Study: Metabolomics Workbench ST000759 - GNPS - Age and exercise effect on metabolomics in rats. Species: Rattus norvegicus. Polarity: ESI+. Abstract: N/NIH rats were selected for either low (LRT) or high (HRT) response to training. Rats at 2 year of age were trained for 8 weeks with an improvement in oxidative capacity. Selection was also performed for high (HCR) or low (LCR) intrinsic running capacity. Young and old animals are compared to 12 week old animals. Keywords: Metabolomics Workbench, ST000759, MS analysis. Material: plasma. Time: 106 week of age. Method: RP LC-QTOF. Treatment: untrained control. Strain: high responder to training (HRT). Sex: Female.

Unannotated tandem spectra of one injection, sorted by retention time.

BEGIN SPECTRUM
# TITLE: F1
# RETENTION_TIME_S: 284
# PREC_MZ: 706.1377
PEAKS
(646.297, 100.0)|(645.298, 23.8)|(644.308, 16.4)|(622.324, 19.2)|(621.318, 67.6)|(509.195, 9.7)|(509.180, 28.1)|(449.107, 13.2)|
(431.091, 9.0)|(374.104, 18.1)|(359.062, 11.8)|(357.072, 15.4)|(356.071, 14.3)|(345.018, 10.7)|(343.020, 13.8)|(283.048, 9.7)|
(223.073, 9.7)|(86.097, 33.6)
END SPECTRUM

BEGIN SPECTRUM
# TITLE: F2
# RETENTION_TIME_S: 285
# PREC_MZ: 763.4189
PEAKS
(763.422, 100.0)|(719.313, 4.5)|(703.299, 99.8)|(643.291, 10.9)|(621.309, 12.9)|(184.072, 5.9)|(143.154, 76.3)|(143.117, 83.1)
END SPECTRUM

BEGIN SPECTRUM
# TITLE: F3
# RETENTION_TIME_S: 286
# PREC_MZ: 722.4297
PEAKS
(722.425, 100.0)|(621.307, 27.6)|(509.183, 1.8)|(102.129, 42.0)
END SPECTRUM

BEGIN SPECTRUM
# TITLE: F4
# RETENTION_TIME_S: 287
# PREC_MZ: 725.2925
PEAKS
(725.291, 51.0)|(684.232, 14.6)|(643.290, 100.0)|(102.129, 5.4)
END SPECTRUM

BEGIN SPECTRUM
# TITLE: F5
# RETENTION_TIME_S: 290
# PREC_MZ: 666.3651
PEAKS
(666.366, 100.0)|(621.308, 83.5)|(565.246, 7.1)|(509.181, 10.4)
END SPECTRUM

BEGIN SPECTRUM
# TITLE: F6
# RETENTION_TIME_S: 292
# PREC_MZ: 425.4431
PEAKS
(425.442, 71.5)|(408.390, 5.8)|(408.343, 28.0)|(408.296, 6.2)|(407.379, 5.4)|(382.367, 5.8)|(338.337, 24.0)|(338.222, 4.1)|
(338.200, 7.4)|(240.150, 24.3)|(239.148, 33.7)|(133.086, 9.3)|(102.129, 11.9)|(89.061, 5.1)|(88.113, 100.0)
END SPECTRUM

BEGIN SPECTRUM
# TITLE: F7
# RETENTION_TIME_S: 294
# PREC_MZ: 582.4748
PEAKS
(565.525, 7.4)|(565.478, 4.8)|(565.408, 100.0)|(565.246, 20.9)|(547.496, 6.5)|(547.466, 4.8)|(547.396, 17.0)|(522.254, 5.3)|
(462.255, 4.4)|(431.335, 65.9)|(413.325, 89.4)|(413.268, 4.1)|(147.066, 4.5)|(129.054, 8.3)|(88.112, 42.8)
END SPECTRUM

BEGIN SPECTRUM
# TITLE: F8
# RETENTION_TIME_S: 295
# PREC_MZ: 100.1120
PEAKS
(100.114, 96.9)|(83.087, 89.6)|(55.057, 100.0)|(53.041, 4.7)
END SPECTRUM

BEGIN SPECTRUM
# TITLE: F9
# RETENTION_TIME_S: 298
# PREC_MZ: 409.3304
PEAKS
(409.330, 38.0)|(392.287, 78.0)|(391.362, 4.6)|(391.319, 4.6)|(280.169, 8.1)|(279.158, 6.7)|(265.178, 4.7)|(219.138, 6.9)|
(177.089, 5.9)|(168.037, 9.2)|(167.034, 11.4)|(165.092, 6.5)|(151.074, 5.8)|(150.027, 45.9)|(149.023, 100.0)|(113.134, 5.1)|
(71.086, 5.0)|(57.071, 4.7)
END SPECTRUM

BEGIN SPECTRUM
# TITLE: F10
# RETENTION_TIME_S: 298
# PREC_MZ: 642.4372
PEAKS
(642.439, 54.5)|(625.406, 100.0)|(519.326, 7.2)|(505.356, 9.3)|(385.302, 5.2)|(105.069, 11.6)
END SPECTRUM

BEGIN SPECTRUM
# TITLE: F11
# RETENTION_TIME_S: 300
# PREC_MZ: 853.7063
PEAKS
(853.706, 100.0)|(836.680, 36.8)|(576.504, 14.0)|(541.393, 99.9)|(291.215, 5.4)|(233.174, 6.4)|(175.132, 8.4)|(117.090, 4.5)
END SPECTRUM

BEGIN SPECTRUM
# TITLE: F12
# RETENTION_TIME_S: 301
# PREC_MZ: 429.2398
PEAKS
(429.239, 100.0)|(205.122, 5.5)|(165.090, 71.2)|(137.093, 4.7)
END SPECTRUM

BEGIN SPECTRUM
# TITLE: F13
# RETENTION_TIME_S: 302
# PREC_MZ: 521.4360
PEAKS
(521.437, 100.0)|(504.321, 6.1)|(463.293, 7.8)|(461.308, 7.8)|(417.166, 7.4)|(417.151, 5.6)|(251.052, 2.9)|(184.074, 1.2)|
(147.020, 1.1)|(104.109, 2.8)|(102.128, 9.6)|(100.111, 3.6)|(89.116, 3.9)|(88.115, 24.1)|(59.070, 1.4)|(59.066, 9.8)
END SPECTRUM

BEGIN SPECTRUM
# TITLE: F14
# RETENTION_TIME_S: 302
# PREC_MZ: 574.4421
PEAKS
(539.440, 22.0)|(523.303, 21.7)|(184.177, 6.4)|(184.139, 19.3)|(157.089, 17.8)|(146.054, 57.2)|(88.112, 100.0)
END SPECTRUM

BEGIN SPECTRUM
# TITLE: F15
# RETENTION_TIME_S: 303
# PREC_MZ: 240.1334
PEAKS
(240.135, 100.0)|(198.119, 3.5)|(198.090, 9.9)|(180.022, 2.6)|(171.080, 2.6)|(156.044, 3.1)|(155.117, 3.1)|(153.104, 3.0)|
(149.025, 6.0)|(127.086, 56.0)|(113.073, 2.6)|(88.114, 2.3)|(85.041, 22.8)|(84.086, 6.1)
END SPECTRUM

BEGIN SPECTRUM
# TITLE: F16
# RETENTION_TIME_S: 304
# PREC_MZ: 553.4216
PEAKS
(536.466, 90.0)|(536.399, 100.0)|(535.473, 6.7)|(523.392, 19.8)|(518.461, 26.2)|(500.492, 6.4)|(493.241, 60.7)|(358.252, 5.4)|
(334.172, 10.5)|(59.063, 54.2)
END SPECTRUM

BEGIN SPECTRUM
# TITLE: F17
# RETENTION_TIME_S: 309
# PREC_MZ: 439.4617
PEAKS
(439.459, 58.5)|(422.408, 5.4)|(422.246, 6.7)|(379.287, 51.0)|(352.359, 19.2)|(340.372, 4.8)|(269.167, 8.6)|(239.153, 9.7)|
(102.129, 5.9)|(88.114, 100.0)
END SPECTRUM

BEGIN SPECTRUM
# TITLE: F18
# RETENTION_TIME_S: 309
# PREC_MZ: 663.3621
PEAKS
(663.366, 100.0)|(603.279, 20.9)|(576.424, 12.7)|(576.402, 12.7)|(391.296, 4.2)|(102.135, 1.1)|(102.128, 4.8)|(88.124, 3.0)|
(59.064, 9.8)
END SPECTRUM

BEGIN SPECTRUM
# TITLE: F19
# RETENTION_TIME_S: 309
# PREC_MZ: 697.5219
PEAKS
(697.520, 100.0)|(679.439, 0.9)|(638.448, 21.2)|(637.397, 1.8)|(637.308, 2.2)|(637.271, 1.3)|(610.488, 0.9)|(609.463, 0.9)|
(582.540, 2.1)|(514.457, 13.1)|(413.259, 3.5)|(146.982, 2.0)
END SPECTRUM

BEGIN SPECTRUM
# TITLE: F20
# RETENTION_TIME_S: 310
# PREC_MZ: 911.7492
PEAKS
(911.745, 100.0)|(894.720, 29.6)|(599.486, 3.7)|(599.432, 90.7)|(349.258, 6.5)|(233.176, 6.1)|(175.133, 4.9)
END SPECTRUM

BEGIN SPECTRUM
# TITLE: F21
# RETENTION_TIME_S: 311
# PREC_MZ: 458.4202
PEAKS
(458.419, 100.0)|(440.407, 1.2)|(398.291, 0.8)|(325.309, 12.9)|(174.148, 11.8)|(156.137, 2.8)|(116.107, 0.5)|(98.096, 0.8)
END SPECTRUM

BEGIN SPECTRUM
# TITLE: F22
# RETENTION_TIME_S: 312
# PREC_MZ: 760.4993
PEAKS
(760.501, 100.0)|(758.134, 1.2)|(702.560, 14.5)|(701.494, 2.0)|(577.496, 1.4)|(565.394, 1.3)|(370.308, 1.6)|(185.079, 3.3)|
(184.073, 25.5)|(59.064, 3.8)
END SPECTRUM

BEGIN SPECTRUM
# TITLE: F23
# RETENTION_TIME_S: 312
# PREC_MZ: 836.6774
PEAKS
(836.669, 89.6)|(778.535, 40.8)|(776.485, 6.0)|(576.505, 13.2)|(446.398, 13.1)|(429.371, 100.0)|(184.071, 9.2)|(165.090, 79.5)
END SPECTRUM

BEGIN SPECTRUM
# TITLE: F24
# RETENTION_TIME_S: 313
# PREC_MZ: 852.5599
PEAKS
(852.550, 100.0)|(835.533, 3.0)|(834.591, 2.5)|(575.502, 19.5)|(184.073, 12.8)
END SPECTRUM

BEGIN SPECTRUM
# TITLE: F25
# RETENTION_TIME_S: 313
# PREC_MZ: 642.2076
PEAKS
(642.208, 100.0)|(625.443, 12.0)|(625.410, 15.1)|(607.500, 6.8)|(593.159, 29.9)|(445.108, 18.1)|(429.104, 4.3)|(429.080, 28.5)|
(387.192, 11.5)|(371.100, 53.7)|(355.068, 82.8)|(341.013, 15.6)|(313.277, 6.1)|(297.078, 6.5)|(281.051, 18.2)|(267.001, 16.7)|
(237.076, 23.5)|(223.062, 7.7)
END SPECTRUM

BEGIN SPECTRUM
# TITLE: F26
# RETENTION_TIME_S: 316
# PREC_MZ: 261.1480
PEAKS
(201.113, 4.5)|(201.058, 17.9)|(201.003, 4.5)|(200.953, 4.5)|(178.092, 8.4)|(160.032, 20.0)|(159.036, 31.9)|(141.037, 5.6)|
(140.999, 18.8)|(140.992, 15.0)|(140.966, 22.5)|(140.003, 48.1)|(139.003, 11.2)|(102.126, 9.6)|(99.013, 9.4)|(98.976, 100.0)|
(88.113, 5.9)
END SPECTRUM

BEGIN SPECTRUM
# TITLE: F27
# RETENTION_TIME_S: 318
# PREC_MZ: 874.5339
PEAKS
(874.542, 100.0)|(843.474, 2.2)|(815.544, 2.7)|(815.489, 3.6)|(815.462, 10.7)|(815.433, 3.9)|(814.547, 1.6)|(814.452, 1.1)|
(723.523, 2.1)|(691.468, 16.6)|(691.441, 2.5)|(664.447, 2.0)|(614.536, 1.4)|(614.512, 1.0)|(614.493, 3.7)|(613.548, 1.0)|
(601.525, 0.9)|(219.176, 1.4)
END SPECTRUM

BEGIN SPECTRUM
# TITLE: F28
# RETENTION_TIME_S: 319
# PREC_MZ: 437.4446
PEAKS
(437.443, 25.5)|(419.373, 9.4)|(392.284, 100.0)|(391.285, 11.6)|(280.160, 20.5)|(279.156, 5.1)|(262.155, 7.3)|(256.959, 10.2)|
(167.032, 9.1)|(150.026, 31.5)|(149.022, 60.5)|(88.113, 44.9)
END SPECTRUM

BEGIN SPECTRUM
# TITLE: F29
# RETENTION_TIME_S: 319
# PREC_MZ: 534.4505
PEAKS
(534.450, 100.0)|(429.366, 3.3)|(397.042, 0.8)|(165.090, 12.7)|(143.119, 0.8)|(137.097, 0.9)|(106.087, 17.7)|(88.113, 9.9)|
(88.076, 1.8)
END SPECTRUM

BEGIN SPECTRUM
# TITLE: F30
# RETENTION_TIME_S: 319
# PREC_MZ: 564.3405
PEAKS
(564.342, 100.0)|(547.408, 7.1)|(547.383, 8.9)|(547.324, 7.1)|(529.388, 8.7)|(504.232, 1.7)|(460.322, 4.9)|(460.305, 10.6)|
(346.177, 28.4)|(260.164, 21.1)|(219.173, 35.0)|(147.088, 3.7)|(88.122, 2.1)|(88.109, 2.1)|(59.061, 3.5)
END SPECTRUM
